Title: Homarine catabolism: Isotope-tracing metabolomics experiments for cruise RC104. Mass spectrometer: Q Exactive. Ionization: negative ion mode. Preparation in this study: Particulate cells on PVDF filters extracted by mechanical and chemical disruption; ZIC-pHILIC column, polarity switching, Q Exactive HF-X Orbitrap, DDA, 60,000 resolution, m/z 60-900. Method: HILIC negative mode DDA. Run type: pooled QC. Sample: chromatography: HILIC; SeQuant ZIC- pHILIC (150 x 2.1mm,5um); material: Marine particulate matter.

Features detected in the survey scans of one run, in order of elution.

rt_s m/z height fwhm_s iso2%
371 224.0454 1.6e4 24 -
371 265.1570 1.4e4 19 -
371 132.0191 1.3e4 51 -
371 137.0425 1.2e4 29 -
373 132.0555 4.8e4 5 -
373 157.0106 1.3e4 23 -
375 112.0156 1.4e4 25 -
375 281.9968 1.4e4 34 -
378 61.0168 9.4e4 10 -
379 172.1209 1.7e4 33 -
379 112.0220 1.6e4 27 -
379 112.9842 1.2e4 57 -
380 212.0546 9.4e4 6 -
380 306.0575 8.1e4 26 -
380 212.0172 3.3e4 24 -
380 131.0701 1.4e4 29 -
381 103.0135 3.1e4 28 -
381 327.0234 1.8e4 19 -
381 61.0038 1.5e4 46 -
381 133.0500 1.5e4 5 -
381 297.1526 1.4e4 22 -
381 62.9992 1.2e4 19 -
381 95.9837 1.2e4 17 -
383 160.0141 1.5e4 22 -
384 211.7861 1.5e4 15 -
384 133.9435 1.5e4 41 -
384 244.0651 1.2e4 24 -
387 238.1273 2.1e4 82 -
387 265.0439 2.1e4 23 -
387 157.0859 1.7e4 22 -
387 211.0663 1.4e4 30 -
388 61.1149 9.1e4 12 -
388 211.2791 4.5e4 12 -
388 250.0362 1.2e4 12 -
389 96.9761 9.7e4 77 -
389 92.0241 7.4e4 6 -
389 120.0554 5.3e4 5 -
389 145.0508 5.2e4 6 -
389 134.0347 4.8e4 5 -
389 86.0234 4.4e4 17 -
389 111.0550 4.3e4 5 -
389 124.0503 4.1e4 5 -
389 68.0128 3.9e4 10 -
389 121.0507 2.9e4 11 -
389 157.0509 2.3e4 11 -
389 134.0711 2.2e4 9 -
389 147.0663 2.1e4 8 -
389 125.0344 2.0e4 10 -
389 159.0662 1.8e4 10 -
390 140.9851 4.6e4 21 -
390 61.0033 1.4e4 66 -
392 61.0142 2.2e4 28 -
393 162.9590 8.6e4 77 -
393 134.8637 1.5e4 19 -
393 143.9144 1.4e4 52 -
393 74.0234 1.3e4 21 -
394 211.9112 4.4e4 13 -
395 294.9031 2.3e4 53 -
395 212.0254 1.7e4 21 -
397 123.9008 5.6e4 154 -
397 101.0343 1.3e4 17 -
398 228.9313 6.6e4 63 -
398 121.0282 3.6e4 57 -
398 107.9328 1.9e4 28 -
401 135.0300 4.2e4 8 -
401 194.9050 2.0e4 55 -
402 212.0180 3.2e4 12 -
402 96.9104 1.5e4 39 -
402 250.0362 1.4e4 74 -
405 222.1572 1.5e4 11 -
406 199.0092 1.9e4 17 -
406 116.0340 1.4e4 35 -
407 92.0240 6.9e4 19 -
407 95.0237 4.3e4 7 -
407 154.0862 4.3e4 7 -
407 65.0132 3.9e4 9 -
407 133.0505 3.7e4 5 -
407 163.0616 3.7e4 12 -
407 150.0661 2.9e4 17 -
407 159.0663 2.8e4 7 -
407 173.0822 1.9e4 12 -
407 186.0776 1.7e4 33 -
407 184.0065 1.3e4 33 -
409 82.0397 8.1e4 11 -
409 199.0368 5.6e4 34 -
409 211.2789 4.4e4 19 -
409 134.0347 4.0e4 12 -
409 136.0504 3.7e4 19 -
409 131.0350 2.9e4 9 -
409 116.9582 2.3e4 89 -
409 147.0664 2.2e4 9 -
409 108.0190 2.0e4 23 -
409 138.0661 1.9e4 16 -
409 170.0812 1.5e4 51 -
409 157.0107 1.4e4 30 -
409 198.0779 1.4e4 13 -
409 135.0664 1.2e4 28 -
410 107.0431 3.3e4 16 -
410 76.9867 1.2e4 12 -
411 145.0507 6.2e4 11 -
